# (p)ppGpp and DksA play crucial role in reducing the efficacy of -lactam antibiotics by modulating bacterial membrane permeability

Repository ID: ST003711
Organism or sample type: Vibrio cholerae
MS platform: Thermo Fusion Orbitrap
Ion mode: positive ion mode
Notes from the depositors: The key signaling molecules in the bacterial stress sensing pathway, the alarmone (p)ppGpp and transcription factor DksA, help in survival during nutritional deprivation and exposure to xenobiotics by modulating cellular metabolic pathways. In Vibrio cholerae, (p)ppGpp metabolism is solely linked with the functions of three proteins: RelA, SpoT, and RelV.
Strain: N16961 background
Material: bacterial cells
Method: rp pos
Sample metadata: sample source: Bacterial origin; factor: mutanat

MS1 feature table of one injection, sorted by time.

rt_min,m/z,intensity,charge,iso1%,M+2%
12.19,594.158,4.5e3,-,-,-
12.19,161.029,4.1e3,-,-,-
12.19,192.992,3.9e3,-,-,-
12.19,207.159,3.8e3,-,-,-
12.19,216.054,3.8e3,-,-,-
12.22,313.214,2.2e4,-,-,-
12.22,285.243,1.0e4,-,-,-
12.22,306.243,5.1e3,-,-,-
12.22,118.094,4.9e3,-,-,-
12.22,82.945,4.8e3,-,-,-
12.22,171.101,4.7e3,-,-,-
12.25,141.014,3.1e4,-,-,-
12.25,107.967,2.1e4,-,-,-
12.25,240.165,1.5e4,-,-,-
12.25,437.194,1.2e4,-,-,-
12.25,137.001,4.7e3,-,-,-
12.25,79.054,4.4e3,-,-,-
12.25,193.084,3.8e3,-,-,-
12.28,129.030,2.2e4,-,-,-
12.28,255.172,1.9e4,-,-,-
12.28,376.260,1.9e4,1,23,-
12.28,94.065,1.1e4,-,-,-
12.28,393.286,9.8e3,-,-,-
12.28,217.107,6.9e3,-,-,-
12.28,123.941,6.4e3,-,-,-
12.28,225.147,5.0e3,-,-,-
12.28,167.068,4.7e3,-,-,-
12.28,237.146,4.1e3,-,-,-
12.28,153.052,3.0e3,-,-,-
12.31,187.001,7.0e3,-,-,-
12.31,479.143,6.7e3,-,-,-
12.31,198.037,5.6e3,-,-,-
12.31,315.157,5.1e3,-,-,-
12.31,303.202,4.7e3,-,-,-
12.31,186.118,4.0e3,-,-,-
12.31,95.060,3.7e3,-,-,-
12.34,194.118,2.0e4,-,-,-
12.34,136.990,1.4e4,-,-,-
12.34,192.008,9.4e3,-,-,-
12.34,241.205,6.8e3,-,-,-
12.34,225.185,4.7e3,-,-,-
12.34,179.104,4.3e3,-,-,-
12.34,175.988,4.3e3,-,-,-
12.34,329.864,3.7e3,-,-,-
12.34,173.962,3.7e3,-,-,-
12.34,279.272,3.3e3,-,-,-
12.37,123.003,2.0e4,-,-,-
12.37,205.012,1.2e4,-,-,-
12.37,103.007,7.3e3,-,-,-
12.37,235.190,4.6e3,-,-,-
12.37,155.070,4.5e3,-,-,-
12.37,141.066,4.1e3,-,-,-
12.37,251.237,3.9e3,-,-,-
12.37,203.128,3.2e3,-,-,-
12.40,118.979,4.0e4,-,-,-
12.40,159.982,1.1e4,-,-,-
12.40,113.019,1.1e4,-,-,-
12.40,167.107,1.1e4,-,-,-
12.40,325.178,9.8e3,-,-,-
12.40,151.975,5.4e3,-,-,-
12.40,483.076,5.0e3,-,-,-
12.42,172.979,1.4e4,-,-,-
12.42,168.008,9.3e3,-,-,-
12.42,219.028,7.8e3,-,-,-
12.42,100.076,5.4e3,-,-,-
12.42,251.201,4.9e3,-,-,-
12.42,289.237,4.8e3,-,-,-
12.42,227.237,3.3e3,-,-,-
12.45,577.967,5.4e3,-,-,-
12.45,118.050,3.8e3,-,-,-
12.48,148.976,2.4e4,-,-,-
12.48,165.091,9.2e3,-,-,-
12.48,213.001,7.2e3,-,-,-
12.48,163.039,6.7e3,-,-,-
12.48,237.185,4.9e3,-,-,-
12.48,195.099,4.2e3,-,-,-
12.48,159.138,3.9e3,-,-,-
12.48,250.903,3.7e3,-,-,-
12.48,299.062,3.2e3,-,-,-
12.51,142.949,1.2e4,-,-,-
12.51,320.288,3.7e3,-,-,-
12.54,478.146,8.5e3,-,-,-
12.54,253.216,6.5e3,-,-,-
12.54,163.112,3.6e3,-,-,-
12.57,118.094,4.6e3,-,-,-
12.57,122.089,4.0e3,-,-,-
12.60,156.146,4.3e3,-,-,-
12.60,220.178,3.9e3,-,-,-
12.60,365.106,3.7e3,-,-,-
12.60,172.141,3.3e3,-,-,-
12.63,477.146,2.7e4,-,-,-
12.63,151.007,3.6e3,-,-,-
12.63,112.076,3.0e3,-,-,-
12.66,116.071,3.3e4,-,-,-
12.66,139.055,8.1e3,-,-,-
12.66,223.169,6.4e3,-,-,-
12.66,241.180,5.1e3,-,-,-
12.66,247.112,4.6e3,-,-,-
12.66,316.133,3.8e3,-,-,-
12.66,159.065,3.6e3,-,-,-
12.69,217.032,1.2e4,-,-,-
12.69,236.209,3.8e3,-,-,-
12.69,133.959,3.3e3,-,-,-
12.69,292.220,2.9e3,-,-,-
12.72,149.997,1.3e4,-,-,-
12.72,277.265,9.7e3,-,-,-
12.72,257.211,4.8e3,-,-,-
12.75,165.091,1.2e4,-,-,-
12.75,154.956,3.7e3,-,-,-
12.75,115.039,3.5e3,-,-,-
12.75,235.190,3.4e3,-,-,-
12.75,144.102,3.2e3,-,-,-
12.75,617.198,3.0e3,-,-,-
12.75,118.982,2.4e3,-,-,-
12.78,273.206,4.5e3,-,-,-
12.78,357.067,4.4e3,-,-,-
12.78,179.105,4.3e3,-,-,-
12.78,187.097,3.4e3,-,-,-
12.81,234.946,6.8e3,-,-,-
12.81,168.017,4.5e3,-,-,-
12.81,168.980,4.1e3,-,-,-
12.84,135.023,2.1e4,-,-,-
12.84,107.028,9.7e3,-,-,-
12.84,284.929,7.9e3,-,-,-
12.84,274.939,5.3e3,-,-,-
12.84,172.979,4.6e3,-,-,-
12.84,302.145,4.3e3,-,-,-
12.84,131.951,4.2e3,-,-,-
12.84,206.067,4.0e3,-,-,-
12.84,293.288,4.0e3,-,-,-
12.84,428.382,3.6e3,-,-,-
12.87,150.006,1.3e4,-,-,-
12.87,159.065,4.0e3,-,-,-
12.87,267.232,3.1e3,-,-,-
12.90,171.102,5.7e3,-,-,-
12.93,231.011,5.7e3,-,-,-
12.93,126.042,5.4e3,-,-,-
12.93,217.159,4.3e3,-,-,-
12.96,148.976,2.1e4,-,-,-
12.96,81.053,4.0e3,-,-,-
12.96,289.237,3.4e3,-,-,-
12.99,191.179,3.8e3,-,-,-
12.99,136.076,3.3e3,-,-,-
12.99,134.038,3.1e3,-,-,-
12.99,85.029,2.9e3,-,-,-
13.02,122.089,5.5e3,-,-,-
13.04,141.091,1.0e4,-,-,-
13.04,216.129,3.7e3,-,-,-
13.04,250.201,3.6e3,-,-,-
13.04,278.233,2.9e3,-,-,-
13.07,129.055,4.0e3,-,-,-
13.07,119.070,3.9e3,-,-,-
13.07,329.005,3.5e3,-,-,-
13.07,71.952,3.1e3,-,-,-
13.07,143.959,2.6e3,-,-,-
13.10,199.985,4.6e3,-,-,-
13.10,173.080,3.8e3,-,-,-
13.10,129.066,3.4e3,-,-,-
13.10,112.084,2.8e3,-,-,-
13.13,151.075,6.4e3,-,-,-
13.13,216.996,4.0e3,-,-,-
13.13,193.122,4.0e3,-,-,-
13.13,111.055,3.6e3,-,-,-
13.13,81.017,3.4e3,-,-,-
13.13,225.148,3.3e3,-,-,-
13.16,181.085,3.7e3,-,-,-
13.16,201.112,3.4e3,-,-,-
13.19,183.102,1.0e4,-,-,-
13.19,241.205,6.0e3,-,-,-
13.19,95.061,4.7e3,-,-,-
13.19,139.050,3.4e3,-,-,-
13.19,175.985,2.7e3,-,-,-
13.22,279.272,4.1e3,-,-,-
13.22,160.097,3.7e3,-,-,-
13.22,345.195,3.7e3,-,-,-
13.22,115.087,3.4e3,-,-,-
13.25,115.039,5.4e3,-,-,-
13.29,165.091,2.4e4,-,-,-
13.29,158.126,5.3e3,-,-,-
13.29,359.316,3.8e3,-,-,-
13.31,171.102,6.1e3,-,-,-
13.31,179.106,4.3e3,-,-,-
13.31,253.180,3.7e3,-,-,-
13.31,175.111,3.4e3,-,-,-
13.31,263.249,3.1e3,-,-,-
13.31,306.243,3.0e3,-,-,-
13.31,617.196,3.0e3,-,-,-
13.31,272.258,2.9e3,-,-,-
13.34,148.976,2.0e4,-,-,-
13.34,206.198,2.6e3,-,-,-
13.37,197.154,1.3e4,-,-,-
13.37,217.107,7.5e3,-,-,-
13.37,152.997,3.2e3,-,-,-
13.37,83.049,3.1e3,-,-,-
13.40,176.985,5.9e3,-,-,-
13.40,229.180,5.8e3,-,-,-
13.40,392.288,4.5e3,-,-,-
13.40,449.122,4.2e3,-,-,-
13.40,174.076,3.9e3,-,-,-
13.40,128.115,3.7e3,-,-,-
